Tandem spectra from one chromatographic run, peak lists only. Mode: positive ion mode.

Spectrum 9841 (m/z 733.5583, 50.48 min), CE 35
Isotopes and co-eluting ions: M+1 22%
451.3299: 479;
468.2818: 679;
476.3975: 657;
477.7000: 422;
479.2011: 999;
496.1382: 852;
505.2946: 762;
522.5331: 568;
550.3331: 392;
572.2457: 702;
607.4833: 450;
611.8105: 399;
634.2032: 429;
715.4240: 430

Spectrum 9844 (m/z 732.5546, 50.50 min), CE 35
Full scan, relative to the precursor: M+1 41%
391.3895: 405;
417.6686: 230;
421.4912: 485;
449.0331: 238;
450.2460: 278;
468.2104: 301;
476.4485: 441;
478.5250: 999;
496.3912: 953;
520.2989: 607;
549.5835: 608;
590.7269: 539;
677.9721: 367;
679.1766: 279

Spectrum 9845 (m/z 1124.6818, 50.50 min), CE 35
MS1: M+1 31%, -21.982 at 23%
864.4504: 33;
949.5509: 26;
994.5909: 22;
995.5634: 79;
1038.5333: 58;
1065.6837: 290;
1066.6017: 999;
1067.6880: 49;
1096.6343: 34;
1105.7434: 55;
1106.6072: 247

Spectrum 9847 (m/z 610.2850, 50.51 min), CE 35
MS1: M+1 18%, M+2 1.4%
195.0700: 145;
236.2338: 98;
365.2319: 132;
366.2478: 47;
368.1532: 104;
397.1874: 927;
398.2150: 229;
434.3226: 31;
436.1443: 131;
448.2060: 999;
449.1623: 239;
577.2662: 212;
578.2354: 77;
592.2857: 35

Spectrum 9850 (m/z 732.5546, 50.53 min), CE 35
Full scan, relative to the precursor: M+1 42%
450.4440: 921;
468.1374: 377;
476.3369: 999;
478.4517: 778;
496.3444: 240;
504.1573: 280;
521.3613: 217;
522.3262: 128;
549.7335: 318;
590.4230: 632;
591.6706: 172;
601.8583: 417;
603.7208: 528;
713.1375: 268

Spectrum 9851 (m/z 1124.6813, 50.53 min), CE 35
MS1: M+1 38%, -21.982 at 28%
863.5013: 26;
864.3898: 39;
899.5535: 21;
994.5903: 49;
995.5814: 82;
1037.5961: 25;
1038.6124: 50;
1065.5677: 419;
1066.5708: 999;
1067.5793: 83;
1096.5560: 43;
1105.5524: 99;
1106.5966: 280;
1107.6292: 28

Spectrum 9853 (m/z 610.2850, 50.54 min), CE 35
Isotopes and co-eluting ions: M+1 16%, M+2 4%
195.1987: 184;
236.2527: 82;
365.2980: 115;
366.2462: 47;
368.1339: 111;
397.1953: 902;
398.2097: 225;
436.0406: 127;
437.2429: 38;
448.1895: 999;
449.3156: 225;
577.2249: 220;
578.2537: 77;
592.2029: 32

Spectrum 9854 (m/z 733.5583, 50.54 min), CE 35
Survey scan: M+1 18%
469.3270: 330;
477.2955: 491;
478.5408: 125;
491.2952: 121;
491.9611: 186;
496.5298: 140;
504.3863: 784;
505.5922: 999;
519.4854: 230;
550.4749: 299;
591.0217: 108;
659.6912: 93;
687.5600: 184;
689.4899: 266

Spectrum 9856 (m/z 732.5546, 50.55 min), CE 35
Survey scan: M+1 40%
343.3384: 151;
450.4332: 439;
453.1047: 387;
468.3085: 260;
478.3511: 720;
480.8494: 202;
494.3965: 147;
496.4410: 793;
504.2145: 999;
519.2637: 174;
521.4968: 104;
567.7352: 292;
583.9837: 180;
603.3551: 125

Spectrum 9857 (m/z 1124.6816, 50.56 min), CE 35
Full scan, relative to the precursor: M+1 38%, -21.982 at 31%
863.5291: 26;
864.4493: 35;
949.5814: 24;
994.4680: 43;
995.5248: 76;
1037.6257: 23;
1038.5664: 57;
1065.4957: 396;
1066.5002: 999;
1067.4961: 93;
1096.5461: 32;
1105.6615: 113;
1106.5822: 226;
1107.5293: 23

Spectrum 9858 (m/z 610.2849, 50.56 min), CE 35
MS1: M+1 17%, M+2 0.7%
195.0615: 150;
236.1471: 93;
365.2089: 116;
366.3185: 51;
368.1935: 112;
397.2162: 904;
398.2450: 211;
436.1456: 104;
437.2086: 26;
448.1841: 999;
449.2149: 204;
577.2285: 207;
578.1778: 85;
592.2141: 30

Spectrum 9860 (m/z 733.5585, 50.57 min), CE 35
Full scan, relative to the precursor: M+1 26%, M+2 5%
329.3346: 291;
450.2875: 320;
451.3920: 360;
469.5663: 714;
476.3779: 781;
477.3387: 435;
478.1881: 264;
479.3999: 303;
496.5577: 627;
504.3196: 999;
505.2761: 334;
520.4451: 370;
522.2559: 350;
549.5698: 383

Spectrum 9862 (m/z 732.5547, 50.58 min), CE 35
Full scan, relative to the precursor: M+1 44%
450.4009: 999;
453.4136: 143;
468.2271: 559;
476.4504: 421;
478.2123: 148;
494.4058: 198;
496.0895: 266;
504.2512: 494;
549.2041: 490;
590.5796: 131;
591.6707: 104;
603.4376: 322;
670.8261: 171;
714.9058: 378

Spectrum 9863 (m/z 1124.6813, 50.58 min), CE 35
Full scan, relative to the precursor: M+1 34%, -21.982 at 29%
863.4154: 29;
864.4690: 28;
949.6278: 21;
994.5117: 41;
995.5466: 81;
1037.6133: 28;
1038.6245: 60;
1065.5562: 376;
1066.5590: 999;
1067.5995: 51;
1096.6105: 37;
1105.6614: 110;
1106.5861: 238

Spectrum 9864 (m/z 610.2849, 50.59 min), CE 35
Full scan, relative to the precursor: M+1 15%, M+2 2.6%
195.1547: 168;
236.2389: 103;
365.1884: 128;
366.3259: 57;
368.1865: 119;
397.2311: 984;
398.1928: 245;
434.2111: 34;
436.1323: 130;
448.1742: 999;
449.2100: 238;
577.2519: 215;
578.2706: 76;
592.2184: 33

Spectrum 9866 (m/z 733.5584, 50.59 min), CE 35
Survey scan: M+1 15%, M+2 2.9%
368.1739: 242;
450.3007: 493;
451.2744: 233;
469.3430: 304;
476.3439: 294;
478.3871: 947;
479.3874: 362;
496.5041: 357;
497.6697: 599;
504.3510: 999;
505.4097: 457;
604.5412: 463;
615.1761: 309;
636.2990: 251

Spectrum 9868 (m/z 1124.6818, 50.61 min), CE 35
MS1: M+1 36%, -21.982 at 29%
864.5146: 42;
949.5273: 21;
994.5360: 39;
995.5828: 73;
1037.4635: 30;
1038.5332: 60;
1065.5566: 438;
1066.5635: 999;
1067.6423: 62;
1096.5996: 36;
1105.5830: 98;
1106.5637: 286

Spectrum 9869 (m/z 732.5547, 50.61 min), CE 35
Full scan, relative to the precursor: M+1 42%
277.1597: 251;
450.2739: 529;
468.5662: 384;
476.4501: 443;
496.4016: 283;
504.3701: 999;
519.4288: 173;
548.0778: 139;
549.3505: 364;
579.5964: 183;
580.8300: 111;
603.0422: 95;
713.9721: 171;
715.5629: 87

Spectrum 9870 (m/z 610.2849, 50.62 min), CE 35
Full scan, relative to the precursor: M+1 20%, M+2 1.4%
195.0836: 172;
236.0950: 83;
365.2180: 125;
366.2828: 45;
368.1491: 124;
397.2047: 883;
398.2388: 231;
434.1307: 34;
436.1375: 128;
448.2140: 999;
449.2087: 268;
577.2026: 215;
578.2182: 80;
592.2853: 34

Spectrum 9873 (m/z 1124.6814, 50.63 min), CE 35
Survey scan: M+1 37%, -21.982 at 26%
863.4563: 31;
864.5641: 39;
949.5762: 22;
994.4463: 80;
995.5378: 94;
1037.6296: 50;
1038.6868: 68;
1065.4983: 867;
1066.5522: 999;
1067.6575: 59;
1095.5645: 28;
1096.5616: 32;
1105.5632: 210;
1106.5396: 275

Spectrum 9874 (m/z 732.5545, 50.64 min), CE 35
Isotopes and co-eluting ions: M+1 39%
335.3993: 135;
336.7850: 78;
453.2772: 85;
476.3069: 999;
478.6724: 68;
494.3505: 106;
496.3857: 400;
504.1702: 360;
522.3927: 105;
532.0413: 63;
591.6616: 249;
643.8046: 66;
645.0266: 129;
696.3720: 86

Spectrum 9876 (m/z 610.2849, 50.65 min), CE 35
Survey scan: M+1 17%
195.0883: 167;
236.1778: 99;
365.2302: 138;
366.2493: 50;
368.1896: 96;
397.2280: 852;
398.2499: 223;
436.2112: 108;
448.2130: 999;
449.3053: 218;
577.1758: 200;
578.3269: 80;
591.2473: 37;
592.2468: 38

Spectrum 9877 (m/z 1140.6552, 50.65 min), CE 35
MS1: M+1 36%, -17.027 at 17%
914.5295: 22;
1010.5272: 35;
1011.4739: 41;
1053.4907: 33;
1054.5475: 54;
1081.5154: 790;
1082.5002: 999;
1083.4669: 60;
1121.5886: 269;
1122.5803: 418

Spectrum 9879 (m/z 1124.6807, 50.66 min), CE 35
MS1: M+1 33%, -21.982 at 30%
863.3534: 28;
864.4121: 43;
949.5480: 26;
994.5045: 51;
995.5665: 90;
1037.5696: 30;
1038.5800: 57;
1065.5565: 568;
1066.5684: 999;
1067.6523: 55;
1095.8958: 26;
1096.5941: 27;
1105.5771: 139;
1106.5798: 235

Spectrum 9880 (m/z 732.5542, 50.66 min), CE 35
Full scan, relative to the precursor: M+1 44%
225.1089: 229;
419.1993: 220;
450.1432: 438;
462.0902: 128;
468.3753: 450;
476.2457: 403;
478.6575: 246;
496.3832: 461;
504.4936: 999;
520.3555: 310;
569.1425: 226;
590.8586: 429;
591.6547: 328;
619.7388: 262

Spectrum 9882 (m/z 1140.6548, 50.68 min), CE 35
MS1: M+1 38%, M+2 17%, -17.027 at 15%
1010.3846: 44;
1011.4984: 50;
1053.4868: 34;
1054.5188: 44;
1081.4655: 780;
1082.5238: 999;
1083.7299: 32;
1121.5583: 276;
1122.5741: 406

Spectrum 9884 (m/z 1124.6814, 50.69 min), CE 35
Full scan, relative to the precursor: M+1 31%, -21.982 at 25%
863.4272: 26;
864.4839: 30;
949.6097: 25;
994.4756: 46;
995.4929: 92;
1037.5623: 27;
1038.5947: 50;
1065.5332: 447;
1066.5444: 999;
1067.6082: 63;
1096.6432: 29;
1105.5283: 103;
1106.5432: 254;
1107.5245: 24

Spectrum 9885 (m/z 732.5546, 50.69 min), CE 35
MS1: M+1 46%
298.1129: 272;
406.4015: 117;
450.4224: 473;
475.2742: 162;
476.2178: 957;
496.4045: 497;
504.3502: 999;
519.8250: 257;
549.3314: 252;
560.5269: 117;
564.3516: 151;
594.4163: 445;
627.2929: 157;
715.0753: 223

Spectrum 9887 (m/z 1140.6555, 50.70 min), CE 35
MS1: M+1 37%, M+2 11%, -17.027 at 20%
1010.5276: 41;
1011.5808: 49;
1053.5305: 32;
1054.6487: 56;
1081.5773: 722;
1082.5005: 999;
1083.4480: 43;
1112.5280: 31;
1121.5574: 240;
1122.5505: 419

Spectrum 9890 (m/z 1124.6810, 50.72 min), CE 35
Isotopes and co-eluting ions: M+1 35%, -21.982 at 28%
863.6669: 21;
864.5851: 34;
949.6200: 28;
994.4849: 34;
995.5356: 82;
1038.5837: 63;
1062.6985: 24;
1065.7778: 510;
1066.5868: 999;
1067.6088: 72;
1096.5940: 33;
1105.6599: 100;
1106.5934: 283;
1107.6348: 21

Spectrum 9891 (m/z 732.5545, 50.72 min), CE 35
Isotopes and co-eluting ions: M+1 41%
423.3615: 176;
450.4039: 876;
468.3289: 582;
478.4156: 412;
504.6863: 492;
520.1367: 707;
521.3406: 200;
522.3043: 239;
591.5306: 618;
592.6407: 339;
603.3264: 999;
631.6100: 167;
632.2213: 219;
696.6281: 166

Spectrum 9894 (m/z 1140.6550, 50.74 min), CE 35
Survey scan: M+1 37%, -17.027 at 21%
1010.5576: 28;
1011.4871: 53;
1053.5015: 22;
1054.4692: 53;
1081.5532: 579;
1082.5076: 999;
1083.5149: 50;
1112.6218: 34;
1121.5701: 195;
1122.5356: 424

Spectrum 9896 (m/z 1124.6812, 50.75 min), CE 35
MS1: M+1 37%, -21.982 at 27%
863.4718: 27;
864.3876: 26;
949.5197: 23;
994.5754: 64;
995.5530: 85;
1037.5637: 29;
1038.5330: 58;
1062.7202: 21;
1065.5156: 474;
1066.5299: 999;
1067.5593: 70;
1096.5269: 31;
1105.5842: 119;
1106.5847: 258

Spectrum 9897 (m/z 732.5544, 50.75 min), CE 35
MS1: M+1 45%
305.1448: 175;
450.4380: 999;
454.2572: 192;
463.4582: 242;
468.3281: 217;
476.4019: 719;
478.4753: 324;
496.2332: 467;
504.4373: 402;
519.4188: 329;
520.3359: 369;
549.5160: 579;
590.3009: 395;
713.4617: 245

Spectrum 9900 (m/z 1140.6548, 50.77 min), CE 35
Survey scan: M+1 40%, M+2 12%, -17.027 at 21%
1010.5084: 56;
1011.4496: 53;
1053.5011: 42;
1054.4767: 54;
1081.5525: 999;
1082.4880: 982;
1083.5017: 38;
1111.4669: 23;
1112.5437: 26;
1121.5748: 343;
1122.5239: 422

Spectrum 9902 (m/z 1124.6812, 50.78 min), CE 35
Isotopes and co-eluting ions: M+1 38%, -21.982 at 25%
864.4489: 36;
899.2964: 29;
949.5901: 24;
994.7236: 31;
995.5640: 92;
1037.8165: 22;
1038.6162: 60;
1062.6691: 26;
1065.7119: 323;
1066.5619: 999;
1067.6597: 73;
1096.5334: 30;
1105.7500: 48;
1106.6053: 269

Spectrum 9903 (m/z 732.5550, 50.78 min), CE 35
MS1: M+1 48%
419.1183: 143;
436.3662: 280;
450.4144: 809;
468.3524: 231;
472.4453: 217;
476.4719: 242;
478.3862: 318;
496.3250: 999;
504.4042: 380;
522.3291: 142;
549.6959: 180;
569.0401: 194;
640.2860: 189;
658.9776: 170

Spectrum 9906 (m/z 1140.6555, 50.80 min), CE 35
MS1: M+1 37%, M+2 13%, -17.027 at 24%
1010.4590: 45;
1011.4563: 40;
1053.5076: 32;
1054.4890: 39;
1081.5415: 677;
1082.4971: 999;
1083.6267: 40;
1112.5291: 29;
1121.5515: 254;
1122.5455: 390;
1123.4907: 22

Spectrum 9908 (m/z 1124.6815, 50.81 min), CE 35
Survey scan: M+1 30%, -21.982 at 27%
863.4193: 32;
864.4523: 34;
949.6388: 22;
994.4556: 69;
995.4563: 92;
1037.6394: 45;
1038.5825: 56;
1065.5322: 777;
1066.5483: 999;
1067.5869: 54;
1095.5076: 24;
1096.5911: 35;
1105.5532: 157;
1106.5394: 269

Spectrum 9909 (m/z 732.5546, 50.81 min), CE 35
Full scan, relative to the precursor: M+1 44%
450.2902: 179;
453.2213: 473;
454.3566: 184;
468.2371: 605;
476.2378: 595;
478.3986: 341;
496.3834: 246;
504.3567: 999;
519.3505: 799;
552.5055: 172;
590.6038: 426;
591.3240: 201;
712.7966: 171;
713.5781: 268

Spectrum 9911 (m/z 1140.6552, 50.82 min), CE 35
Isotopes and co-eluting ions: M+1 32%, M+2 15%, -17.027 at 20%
1010.5850: 42;
1011.5558: 42;
1053.5039: 41;
1054.4612: 38;
1081.5209: 785;
1082.5115: 999;
1083.4355: 39;
1112.5085: 29;
1121.5271: 268;
1122.5303: 398

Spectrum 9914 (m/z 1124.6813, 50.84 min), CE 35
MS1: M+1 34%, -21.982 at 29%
863.5350: 21;
864.5743: 26;
949.5762: 20;
994.6117: 39;
995.5076: 66;
1038.5867: 63;
1065.7229: 313;
1066.5560: 999;
1067.6095: 69;
1096.6465: 34;
1105.7053: 58;
1106.5874: 264

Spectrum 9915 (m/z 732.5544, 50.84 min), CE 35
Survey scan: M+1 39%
453.3217: 559;
468.3227: 585;
476.3477: 899;
478.4006: 826;
496.2767: 740;
504.1999: 787;
519.4819: 361;
522.3534: 516;
549.6206: 702;
589.5262: 383;
591.3952: 781;
603.5762: 726;
696.5950: 402;
714.2007: 999

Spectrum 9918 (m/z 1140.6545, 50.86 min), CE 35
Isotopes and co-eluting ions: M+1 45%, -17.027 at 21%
1010.5156: 31;
1011.4948: 51;
1053.5562: 24;
1054.5205: 46;
1081.5237: 547;
1082.5167: 999;
1083.5786: 62;
1112.5571: 28;
1121.7013: 272;
1122.5847: 348;
1123.6748: 30

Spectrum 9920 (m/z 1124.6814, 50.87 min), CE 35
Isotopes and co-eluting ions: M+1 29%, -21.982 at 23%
863.5013: 39;
864.4954: 31;
948.5853: 23;
994.5327: 77;
995.5500: 89;
1037.5571: 54;
1038.5957: 65;
1065.5381: 869;
1066.5496: 999;
1067.6125: 36;
1095.5596: 29;
1096.5488: 38;
1105.5696: 197;
1106.5626: 258

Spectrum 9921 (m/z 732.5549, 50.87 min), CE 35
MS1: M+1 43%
363.1498: 198;
450.1395: 659;
476.3502: 794;
478.3549: 698;
496.4832: 744;
504.3328: 999;
519.3506: 314;
520.4697: 429;
522.2122: 295;
589.6663: 417;
603.8857: 292;
621.2338: 217;
713.4304: 215;
714.2835: 236

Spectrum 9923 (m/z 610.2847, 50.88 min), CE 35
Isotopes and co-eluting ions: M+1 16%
174.1228: 34;
195.1395: 166;
236.1297: 95;
365.2214: 126;
366.2267: 43;
368.1873: 97;
397.2300: 930;
398.2299: 243;
436.1827: 130;
448.2239: 999;
449.1903: 240;
577.2437: 223;
578.3448: 83;
592.3427: 38

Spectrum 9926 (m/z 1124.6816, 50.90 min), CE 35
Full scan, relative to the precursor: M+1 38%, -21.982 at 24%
863.4249: 22;
864.4325: 42;
949.5262: 21;
994.4777: 31;
995.5605: 85;
1038.5880: 60;
1065.5623: 367;
1066.5591: 999;
1067.5566: 55;
1096.5322: 37;
1105.6320: 105;
1106.5946: 257

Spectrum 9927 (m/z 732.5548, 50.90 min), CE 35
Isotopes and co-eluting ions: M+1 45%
249.1598: 185;
450.2051: 553;
476.4260: 752;
478.4026: 704;
496.3937: 258;
504.3932: 999;
520.3964: 227;
549.1564: 257;
559.0641: 198;
590.4201: 227;
601.8318: 184;
603.7488: 185;
663.3152: 233;
713.4038: 240

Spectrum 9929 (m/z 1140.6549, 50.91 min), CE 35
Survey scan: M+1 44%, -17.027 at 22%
1010.6875: 29;
1011.5469: 50;
1054.4978: 61;
1081.5032: 373;
1082.4943: 999;
1083.5920: 74;
1121.7351: 150;
1122.6184: 334;
1123.4894: 32

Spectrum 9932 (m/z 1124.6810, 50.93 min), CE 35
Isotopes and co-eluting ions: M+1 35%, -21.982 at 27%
863.5874: 25;
864.5055: 35;
899.5614: 21;
949.5325: 25;
995.5686: 77;
1038.0107: 22;
1038.6431: 59;
1062.5486: 21;
1065.7126: 248;
1066.6052: 999;
1067.6401: 81;
1096.5146: 51;
1105.6837: 40;
1106.5673: 268

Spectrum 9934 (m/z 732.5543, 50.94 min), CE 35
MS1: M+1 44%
301.2601: 316;
343.1275: 349;
417.2278: 273;
433.3939: 249;
450.3456: 829;
476.1352: 380;
478.4101: 221;
496.4005: 999;
504.3640: 611;
552.8193: 242;
590.4124: 292;
591.7040: 315;
603.6370: 638;
713.4666: 782

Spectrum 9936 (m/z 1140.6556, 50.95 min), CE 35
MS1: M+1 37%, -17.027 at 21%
1010.5105: 35;
1011.5266: 52;
1053.5295: 34;
1054.4824: 49;
1081.5500: 752;
1082.4944: 999;
1083.5017: 53;
1111.7462: 22;
1121.5625: 245;
1122.5491: 402

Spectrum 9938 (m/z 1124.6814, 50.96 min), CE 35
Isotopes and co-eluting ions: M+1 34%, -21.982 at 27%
863.4016: 24;
864.4945: 35;
949.5364: 22;
994.5171: 53;
995.5419: 88;
1037.7417: 37;
1038.5918: 56;
1065.5913: 574;
1066.5618: 999;
1067.5278: 66;
1095.5894: 27;
1096.5597: 30;
1105.4587: 127;
1106.5319: 279

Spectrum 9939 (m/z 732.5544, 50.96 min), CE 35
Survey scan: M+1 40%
417.3030: 266;
468.3243: 483;
476.3630: 441;
478.4467: 999;
504.3530: 523;
522.2767: 220;
532.4461: 462;
552.8253: 328;
570.3653: 434;
591.3801: 436;
597.5848: 936;
603.5522: 745;
713.2706: 205;
714.8354: 326

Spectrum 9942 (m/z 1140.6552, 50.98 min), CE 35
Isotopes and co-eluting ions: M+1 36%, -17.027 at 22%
1010.5193: 49;
1011.5459: 51;
1053.5486: 45;
1054.5343: 55;
1081.5244: 946;
1082.5342: 999;
1083.5857: 35;
1111.4709: 27;
1112.6167: 29;
1121.5684: 350;
1122.5239: 412

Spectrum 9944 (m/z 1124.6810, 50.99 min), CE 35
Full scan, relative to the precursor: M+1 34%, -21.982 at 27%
863.5518: 24;
864.3849: 30;
949.5339: 21;
994.4550: 33;
995.5079: 75;
1038.5527: 66;
1062.6675: 26;
1065.5852: 281;
1066.5403: 999;
1067.5933: 66;
1096.5316: 33;
1105.8101: 83;
1106.6193: 253

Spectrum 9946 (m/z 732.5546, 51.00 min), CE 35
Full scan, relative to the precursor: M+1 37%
237.2403: 214;
257.0811: 180;
439.4235: 396;
450.2953: 696;
468.2595: 970;
478.3053: 361;
496.4753: 409;
504.3882: 999;
521.6570: 180;
570.4905: 736;
589.4958: 404;
591.3946: 238;
603.5443: 305;
677.6555: 392

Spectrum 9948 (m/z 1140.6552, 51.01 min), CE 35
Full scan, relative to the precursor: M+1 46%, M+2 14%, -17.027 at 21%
1010.4661: 33;
1011.6328: 46;
1053.4736: 23;
1054.5045: 55;
1081.5457: 655;
1082.5074: 999;
1083.5586: 51;
1112.5647: 30;
1121.5404: 217;
1122.5637: 408

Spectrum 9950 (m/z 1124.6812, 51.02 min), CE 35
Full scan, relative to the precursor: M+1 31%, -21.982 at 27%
863.3706: 21;
864.4856: 34;
899.6892: 21;
949.5717: 22;
994.6052: 54;
995.5493: 74;
1037.4987: 30;
1038.5215: 53;
1065.5337: 473;
1066.5635: 999;
1067.5361: 58;
1096.6079: 33;
1105.5906: 123;
1106.5985: 237

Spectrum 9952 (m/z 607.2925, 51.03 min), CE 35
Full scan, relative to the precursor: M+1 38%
395.2056: 36;
547.2808: 999;
548.2595: 149;
575.2928: 59;
579.2462: 27

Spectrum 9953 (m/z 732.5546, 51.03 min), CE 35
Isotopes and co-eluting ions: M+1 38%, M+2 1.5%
450.5460: 540;
468.0501: 126;
476.4813: 315;
496.2772: 388;
504.3640: 999;
552.1682: 369;
570.3515: 183;
605.3774: 190;
610.1735: 331;
642.5549: 279;
658.3211: 197;
671.7169: 190;
713.8782: 331;
715.2294: 164

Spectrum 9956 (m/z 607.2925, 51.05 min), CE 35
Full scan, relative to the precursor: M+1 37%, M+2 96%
395.2070: 24;
473.2961: 21;
547.2612: 999;
548.2545: 178;
575.2232: 56;
579.2452: 24

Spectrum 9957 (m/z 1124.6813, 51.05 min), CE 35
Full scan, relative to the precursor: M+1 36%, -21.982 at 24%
863.4467: 26;
864.4655: 32;
949.5443: 22;
994.4800: 44;
995.5742: 93;
1037.5658: 24;
1038.5337: 67;
1065.7549: 512;
1066.6165: 999;
1067.6658: 67;
1096.5652: 39;
1105.5762: 71;
1106.5892: 282

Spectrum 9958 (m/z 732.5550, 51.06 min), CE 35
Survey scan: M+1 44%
450.1006: 805;
468.3345: 186;
476.4362: 999;
478.3913: 394;
494.1978: 222;
496.4777: 541;
505.2905: 204;
548.8875: 187;
549.6243: 303;
552.3362: 318;
570.3715: 758;
603.6046: 346;
605.3527: 168;
704.6923: 206

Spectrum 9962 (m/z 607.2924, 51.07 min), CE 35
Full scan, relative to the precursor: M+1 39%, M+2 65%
395.2579: 22;
547.2563: 999;
548.2615: 201;
575.2188: 54

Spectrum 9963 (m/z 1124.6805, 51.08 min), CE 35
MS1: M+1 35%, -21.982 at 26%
863.4902: 21;
864.4177: 31;
994.5865: 40;
995.5215: 83;
1038.5869: 64;
1062.7173: 23;
1065.5410: 310;
1066.5482: 999;
1067.5209: 71;
1096.6122: 28;
1105.7822: 93;
1106.6055: 230

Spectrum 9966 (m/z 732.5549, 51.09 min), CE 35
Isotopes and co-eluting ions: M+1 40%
375.3307: 139;
450.4236: 549;
476.3212: 768;
478.2104: 141;
496.2587: 326;
504.4788: 474;
547.1369: 169;
549.5082: 226;
552.6258: 145;
570.2820: 999;
590.1039: 140;
590.8724: 269;
713.1673: 236;
714.1541: 275

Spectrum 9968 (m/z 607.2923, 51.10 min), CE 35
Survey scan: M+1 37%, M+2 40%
473.3608: 22;
547.2690: 999;
548.2393: 173;
575.2527: 63;
579.2885: 22

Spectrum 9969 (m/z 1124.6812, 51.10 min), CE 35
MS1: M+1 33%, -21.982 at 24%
863.4161: 26;
864.4840: 39;
899.5173: 24;
994.5769: 35;
995.5637: 74;
1038.5596: 66;
1062.6768: 23;
1065.5609: 414;
1066.5521: 999;
1067.5833: 63;
1096.5907: 31;
1105.5646: 75;
1106.5886: 264

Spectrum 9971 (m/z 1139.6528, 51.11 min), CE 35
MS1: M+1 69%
1010.4764: 50;
1053.5117: 51;
1081.5149: 999;
1082.5504: 121;
1111.4954: 25;
1121.5527: 386;
1122.6538: 37

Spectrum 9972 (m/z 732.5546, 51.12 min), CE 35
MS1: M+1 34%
280.3083: 102;
408.2413: 97;
468.3173: 147;
476.3674: 325;
478.4468: 330;
496.2999: 224;
504.3804: 226;
549.3402: 98;
552.3593: 288;
570.3636: 999;
590.6042: 199;
591.5612: 154;
603.5148: 289;
715.2877: 160

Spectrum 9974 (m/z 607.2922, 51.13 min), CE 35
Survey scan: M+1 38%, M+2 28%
547.2238: 999;
548.2737: 206;
575.2759: 57;
579.2399: 25

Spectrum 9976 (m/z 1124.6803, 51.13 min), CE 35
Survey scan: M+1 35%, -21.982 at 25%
863.4608: 30;
864.4612: 36;
948.5632: 24;
994.5341: 64;
995.5796: 69;
1037.7378: 36;
1038.6158: 65;
1065.6091: 633;
1066.5897: 999;
1067.5850: 77;
1095.5251: 25;
1096.5426: 34;
1105.5415: 152;
1106.5448: 261

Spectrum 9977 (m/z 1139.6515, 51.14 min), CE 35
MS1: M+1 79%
1010.4398: 47;
1053.5112: 44;
1081.4836: 999;
1082.5363: 88;
1111.5483: 21;
1121.5225: 367;
1122.4980: 26

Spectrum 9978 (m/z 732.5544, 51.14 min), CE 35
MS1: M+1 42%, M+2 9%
429.4111: 131;
476.3150: 179;
496.1545: 201;
504.2725: 138;
506.6688: 156;
522.4525: 187;
524.6888: 144;
552.3362: 493;
560.2944: 110;
570.4516: 999;
590.5735: 326;
658.3062: 112;
690.3471: 193;
714.5742: 201

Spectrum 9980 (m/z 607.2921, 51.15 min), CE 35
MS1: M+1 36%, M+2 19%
547.2962: 999;
548.3473: 184;
575.2308: 53;
579.2572: 24

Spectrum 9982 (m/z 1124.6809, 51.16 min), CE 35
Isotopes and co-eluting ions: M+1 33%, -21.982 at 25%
863.4452: 29;
864.4619: 35;
949.6283: 20;
994.5399: 64;
995.6105: 79;
1037.5740: 36;
1038.5308: 63;
1065.5573: 560;
1066.5366: 999;
1067.5903: 48;
1096.5955: 31;
1105.6224: 139;
1106.5962: 265

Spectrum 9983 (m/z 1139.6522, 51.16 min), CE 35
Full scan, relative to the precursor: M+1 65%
879.4319: 23;
1010.4891: 62;
1053.5154: 51;
1081.4944: 999;
1082.5027: 65;
1111.5681: 23;
1121.5358: 409;
1122.6008: 41

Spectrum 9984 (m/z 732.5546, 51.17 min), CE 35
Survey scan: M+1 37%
256.1812: 84;
438.2997: 134;
450.1890: 239;
461.3203: 141;
468.2113: 131;
476.3110: 147;
478.2911: 160;
504.2623: 195;
519.2774: 160;
522.4388: 99;
552.5976: 473;
570.3830: 999;
590.3401: 499;
713.1865: 108

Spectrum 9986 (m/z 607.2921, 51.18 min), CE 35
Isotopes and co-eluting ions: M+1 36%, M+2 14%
473.2393: 23;
547.2755: 999;
548.2361: 179;
575.2808: 53;
579.2558: 22

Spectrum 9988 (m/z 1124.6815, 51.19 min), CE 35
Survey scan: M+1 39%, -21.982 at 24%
863.3765: 40;
864.4744: 29;
949.6040: 26;
994.4888: 87;
995.5321: 79;
1037.5608: 49;
1038.6553: 61;
1065.5713: 999;
1066.5483: 997;
1067.6318: 51;
1095.4827: 33;
1096.5427: 31;
1105.5159: 233;
1106.5535: 285

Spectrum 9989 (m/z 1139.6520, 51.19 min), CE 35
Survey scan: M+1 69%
879.3976: 23;
1010.4924: 65;
1053.4990: 50;
1081.4962: 999;
1082.5922: 99;
1111.5728: 26;
1121.5066: 410;
1122.4480: 39

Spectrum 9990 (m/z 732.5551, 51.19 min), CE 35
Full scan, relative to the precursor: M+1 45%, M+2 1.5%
262.3003: 53;
378.3394: 53;
450.2943: 93;
468.3186: 57;
476.2948: 286;
496.3029: 114;
504.3529: 100;
534.5561: 80;
552.3973: 420;
570.3862: 999;
590.3758: 176;
591.2471: 93;
603.5834: 65;
696.3032: 55

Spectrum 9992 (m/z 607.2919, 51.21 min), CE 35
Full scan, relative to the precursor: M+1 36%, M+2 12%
547.2535: 999;
548.2529: 172;
575.2742: 61;
579.3157: 25

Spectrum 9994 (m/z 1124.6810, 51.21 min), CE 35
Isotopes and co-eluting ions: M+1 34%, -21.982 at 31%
863.3976: 26;
864.5101: 26;
994.5533: 59;
995.5410: 82;
1037.5530: 31;
1038.5511: 59;
1065.4968: 636;
1066.5748: 999;
1067.6350: 66;
1096.5522: 39;
1105.5725: 146;
1106.5583: 260

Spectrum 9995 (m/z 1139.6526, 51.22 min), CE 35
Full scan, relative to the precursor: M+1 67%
1010.4209: 45;
1053.5479: 45;
1081.4811: 999;
1082.5822: 67;
1111.5917: 24;
1121.5168: 386;
1122.4949: 35

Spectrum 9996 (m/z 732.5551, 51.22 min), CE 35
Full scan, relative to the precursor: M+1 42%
376.3020: 34;
468.1992: 33;
476.3463: 169;
478.4730: 56;
496.3114: 54;
504.2844: 98;
534.4035: 41;
552.5287: 273;
570.3943: 999;
591.6036: 67;
611.2917: 38;
688.7654: 32;
713.5969: 38;
714.4102: 89

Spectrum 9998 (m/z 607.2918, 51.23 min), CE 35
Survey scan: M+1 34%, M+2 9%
547.2626: 999;
548.2477: 179;
575.2451: 55;
579.2846: 24

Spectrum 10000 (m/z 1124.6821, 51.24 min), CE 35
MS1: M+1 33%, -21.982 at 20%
863.4850: 24;
864.5554: 29;
949.5837: 23;
994.5479: 48;
995.5792: 94;
1037.5693: 30;
1038.5839: 66;
1065.5526: 458;
1066.5629: 999;
1067.6504: 72;
1096.5659: 34;
1105.5984: 115;
1106.6091: 256

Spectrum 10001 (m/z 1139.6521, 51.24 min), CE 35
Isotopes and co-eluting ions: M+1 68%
914.4249: 21;
1010.4905: 48;
1053.4880: 51;
1081.4716: 999;
1082.6327: 87;
1111.6627: 20;
1121.4781: 393;
1122.5513: 42

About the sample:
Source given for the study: Spinacia oleracea
Mass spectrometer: LTQ-FT (Thermo Fisher Scientific)
This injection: cultivar: Wasesaradaakari; tissue: leaf; treatment: UV cut film; organism: Spinacia oleracea
Accession: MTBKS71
